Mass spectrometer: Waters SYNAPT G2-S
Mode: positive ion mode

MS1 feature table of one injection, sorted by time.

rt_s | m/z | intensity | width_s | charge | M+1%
107 | 782.129 | 3.8e2 | 9 | - | -
107 | 519.133 | 2.3e2 | 16 | - | -
107 | 352.123 | 2.3e2 | 8 | - | -
108 | 282.088 | 2.4e2 | 11 | - | -
109 | 460.475 | 5.9e2 | 9 | - | -
109 | 836.236 | 5.4e2 | 14 | - | -
109 | 429.084 | 4.4e2 | 18 | - | -
109 | 614.169 | 3.3e2 | 7 | - | -
110 | 615.394 | 3.8e2 | 37 | - | -
110 | 247.027 | 2.2e2 | 17 | - | -
111 | 258.279 | 4.5e2 | 6 | - | -
111 | 375.210 | 4.3e2 | 13 | - | -
111 | 632.107 | 3.5e2 | 24 | - | -
112 | 663.442 | 3.2e2 | 12 | - | -
112 | 342.011 | 3.0e2 | 13 | - | -
113 | 130.157 | 4.8e2 | 28 | - | -
113 | 182.079 | 4.0e2 | 64 | - | -
113 | 631.108 | 3.9e2 | 23 | - | -
113 | 333.051 | 2.7e2 | 7 | - | -
113 | 333.015 | 2.5e2 | 7 | - | -
113 | 472.452 | 2.4e2 | 10 | - | -
115 | 114.892 | 5.3e2 | 44 | - | -
115 | 763.206 | 5.1e2 | 27 | - | -
115 | 312.152 | 3.4e2 | 30 | - | -
115 | 389.090 | 3.1e2 | 12 | - | -
115 | 331.056 | 2.8e2 | 10 | - | -
115 | 136.938 | 2.4e2 | 22 | - | -
115 | 767.477 | 2.2e2 | 14 | - | -
116 | 149.024 | 4.7e2 | 6 | - | -
116 | 209.168 | 2.4e2 | 15 | - | -
117 | 664.447 | 2.8e2 | 13 | - | -
117 | 305.040 | 2.7e2 | 48 | - | -
117 | 386.118 | 2.5e2 | 11 | - | -
118 | 207.029 | 3.2e2 | 8 | - | -
118 | 468.383 | 3.0e2 | 7 | - | -
118 | 148.085 | 2.7e2 | 13 | - | -
118 | 165.112 | 2.5e2 | 9 | - | -
119 | 542.560 | 3.8e2 | 28 | - | -
119 | 785.216 | 3.2e2 | 13 | - | -
119 | 803.230 | 2.8e2 | 8 | 1 | 44
119 | 571.422 | 2.3e2 | 15 | - | -
121 | 266.996 | 3.9e2 | 24 | - | -
121 | 350.107 | 2.9e2 | 15 | - | -
121 | 615.440 | 2.4e2 | 15 | - | -
122 | 160.899 | 5.4e2 | 44 | - | -
122 | 474.459 | 4.9e2 | 65 | - | -
122 | 174.088 | 2.3e2 | 16 | - | -
124 | 253.224 | 3.3e2 | 31 | - | -
125 | 356.065 | 3.7e2 | 15 | - | -
125 | 326.963 | 3.6e2 | 12 | - | -
125 | 180.100 | 3.0e2 | 33 | - | -
125 | 247.034 | 2.4e2 | 14 | - | -
125 | 424.193 | 2.4e2 | 10 | - | -
125 | 473.447 | 2.4e2 | 5 | - | -
126 | 332.945 | 2.8e2 | 10 | - | -
126 | 315.082 | 2.6e2 | 63 | - | -
126 | 185.078 | 2.3e2 | 19 | - | -
127 | 365.152 | 2.8e2 | 9 | - | -
127 | 209.170 | 2.8e2 | 32 | - | -
128 | 538.162 | 3.7e2 | 7 | - | -
128 | 403.408 | 3.2e2 | 20 | - | -
128 | 129.100 | 2.4e2 | 20 | - | -
128 | 332.985 | 2.4e2 | 10 | - | -
129 | 688.177 | 4.1e2 | 5 | - | -
129 | 408.359 | 4.0e2 | 29 | - | -
129 | 409.178 | 3.6e2 | 46 | - | -
129 | 209.149 | 3.2e2 | 21 | - | -
129 | 350.102 | 3.2e2 | 8 | - | -
129 | 333.048 | 3.0e2 | 8 | - | -
129 | 357.064 | 2.9e2 | 26 | - | -
129 | 164.969 | 2.8e2 | 16 | - | -
129 | 275.102 | 2.6e2 | 23 | - | -
129 | 360.333 | 2.5e2 | 23 | - | -
131 | 803.232 | 4.5e2 | 27 | - | -
131 | 226.104 | 4.2e2 | 32 | - | -
131 | 240.229 | 3.4e2 | 45 | - | -
131 | 373.181 | 2.9e2 | 64 | - | -
131 | 614.164 | 2.8e2 | 13 | - | -
132 | 783.141 | 4.0e2 | 17 | - | -
132 | 631.098 | 2.7e2 | 7 | - | -
132 | 332.886 | 2.4e2 | 9 | - | -
133 | 217.102 | 4.9e2 | 18 | - | -
133 | 312.153 | 3.7e2 | 15 | - | -
133 | 703.498 | 3.3e2 | 17 | - | -
133 | 334.132 | 2.9e2 | 51 | - | -
133 | 403.096 | 2.4e2 | 6 | - | -
133 | 187.123 | 2.3e2 | 19 | - | -
134 | 262.979 | 3.6e2 | 15 | - | -
134 | 214.250 | 3.2e2 | 28 | - | -
134 | 280.093 | 3.1e2 | 13 | - | -
134 | 473.125 | 2.9e2 | 22 | - | -
134 | 345.150 | 2.8e2 | 30 | - | -
134 | 709.118 | 2.8e2 | 45 | - | -
134 | 143.029 | 2.6e2 | 29 | - | -
134 | 727.219 | 2.4e2 | 19 | - | -
134 | 332.973 | 2.4e2 | 16 | - | -
134 | 231.248 | 2.4e2 | 9 | - | -
135 | 181.167 | 5.4e2 | 13 | - | -
135 | 363.367 | 4.9e2 | 24 | - | -
135 | 265.112 | 4.2e2 | 56 | - | -
135 | 332.350 | 4.0e2 | 26 | - | -
135 | 150.111 | 3.8e2 | 22 | - | -
135 | 277.102 | 3.1e2 | 7 | - | -
135 | 424.193 | 2.7e2 | 17 | - | -
135 | 618.337 | 2.3e2 | 13 | - | -
135 | 332.905 | 2.2e2 | 12 | - | -
136 | 763.209 | 5.6e2 | 7 | - | -
136 | 331.056 | 3.0e2 | 30 | - | -
136 | 637.460 | 2.9e2 | 37 | - | -
136 | 440.168 | 2.4e2 | 19 | - | -
137 | 130.158 | 5.5e2 | 16 | - | -
137 | 170.126 | 4.3e2 | 18 | - | -
137 | 781.126 | 3.7e2 | 6 | - | -
137 | 360.955 | 3.6e2 | 17 | - | -
137 | 158.152 | 3.2e2 | 4 | - | -
137 | 333.037 | 2.8e2 | 10 | - | -
137 | 333.065 | 2.5e2 | 12 | - | -
138 | 418.240 | 2.9e2 | 15 | - | -
138 | 786.221 | 2.5e2 | 57 | - | -
138 | 420.233 | 2.4e2 | 6 | - | -
138 | 275.099 | 2.3e2 | 9 | - | -
138 | 297.142 | 2.3e2 | 8 | - | -
139 | 503.100 | 4.8e2 | 8 | - | -
139 | 199.178 | 3.7e2 | 7 | - | -
139 | 429.234 | 2.9e2 | 14 | - | -
139 | 504.101 | 2.8e2 | 30 | - | -
139 | 136.938 | 2.5e2 | 31 | - | -
139 | 400.979 | 2.4e2 | 23 | - | -
139 | 659.977 | 2.2e2 | 11 | - | -
139 | 637.960 | 2.2e2 | 9 | - | -
140 | 529.509 | 4.1e2 | 31 | - | -
140 | 688.202 | 3.3e2 | 8 | - | -
140 | 356.070 | 3.1e2 | 5 | - | -
141 | 154.084 | 3.1e2 | 24 | - | -
141 | 837.235 | 2.6e2 | 9 | - | -
141 | 503.327 | 2.5e2 | 81 | - | -
141 | 669.937 | 2.3e2 | 9 | - | -
142 | 614.173 | 5.3e2 | 32 | - | -
142 | 837.226 | 5.0e2 | 63 | - | -
142 | 542.557 | 4.4e2 | 38 | - | -
142 | 374.373 | 4.1e2 | 10 | - | -
142 | 365.150 | 3.3e2 | 26 | - | -
142 | 708.112 | 2.7e2 | 14 | - | -
142 | 352.121 | 2.6e2 | 43 | - | -
142 | 430.083 | 2.5e2 | 33 | - | -
143 | 613.378 | 3.4e2 | 34 | - | -
143 | 294.169 | 2.6e2 | 15 | - | -
145 | 231.064 | 4.8e2 | 4 | - | -
145 | 149.024 | 3.5e2 | 24 | - | -
145 | 242.280 | 2.8e2 | 38 | - | -
145 | 192.134 | 2.6e2 | 14 | - | -
145 | 342.011 | 2.6e2 | 29 | - | -
145 | 191.053 | 2.4e2 | 62 | - | -
145 | 387.128 | 2.2e2 | 26 | - | -
146 | 111.090 | 5.3e2 | 25 | - | -
146 | 332.294 | 3.6e2 | 10 | - | -
146 | 571.591 | 3.5e2 | 28 | - | -
146 | 681.482 | 2.8e2 | 13 | - | -
146 | 792.659 | 2.4e2 | 11 | - | -
147 | 288.085 | 2.8e2 | 34 | - | -
147 | 165.111 | 2.4e2 | 13 | - | -
147 | 374.335 | 2.2e2 | 18 | - | -
148 | 500.476 | 4.4e2 | 43 | - | -
148 | 332.303 | 4.1e2 | 20 | - | -
148 | 665.570 | 3.8e2 | 27 | - | -
148 | 210.990 | 2.8e2 | 43 | - | -
148 | 302.098 | 2.7e2 | 13 | - | -
149 | 327.377 | 4.7e2 | 41 | - | -
149 | 221.081 | 3.6e2 | 29 | - | -
149 | 802.244 | 3.4e2 | 13 | - | -
149 | 312.150 | 3.3e2 | 25 | - | -
149 | 365.153 | 3.2e2 | 11 | - | -
150 | 429.082 | 3.8e2 | 25 | - | -
150 | 111.090 | 3.8e2 | 12 | - | -
150 | 266.996 | 3.1e2 | 11 | - | -
150 | 386.117 | 3.0e2 | 36 | - | -
151 | 170.128 | 4.6e2 | 3 | - | -
151 | 247.032 | 3.9e2 | 8 | - | -
151 | 332.933 | 3.6e2 | 24 | - | -
151 | 423.469 | 2.4e2 | 9 | - | -
152 | 542.565 | 3.3e2 | 8 | - | -
152 | 725.219 | 3.3e2 | 40 | - | -
152 | 352.211 | 3.0e2 | 12 | - | -
153 | 350.106 | 4.7e2 | 21 | - | -
153 | 359.121 | 3.2e2 | 24 | - | -
153 | 295.124 | 2.6e2 | 24 | - | -
153 | 639.271 | 2.2e2 | 10 | - | -
153 | 332.947 | 2.2e2 | 13 | - | -
154 | 763.211 | 3.8e2 | 12 | - | -
154 | 333.028 | 3.2e2 | 14 | - | -
154 | 547.352 | 2.6e2 | 18 | - | -
156 | 707.124 | 5.0e2 | 6 | - | -
156 | 356.061 | 4.1e2 | 5 | - | -
156 | 751.218 | 3.1e2 | 26 | - | -
156 | 552.623 | 2.8e2 | 13 | - | -
156 | 346.306 | 2.6e2 | 33 | - | -
156 | 804.233 | 2.5e2 | 24 | - | -
156 | 519.128 | 2.3e2 | 14 | - | -
157 | 489.312 | 3.4e2 | 10 | - | -
157 | 726.213 | 2.6e2 | 24 | - | -
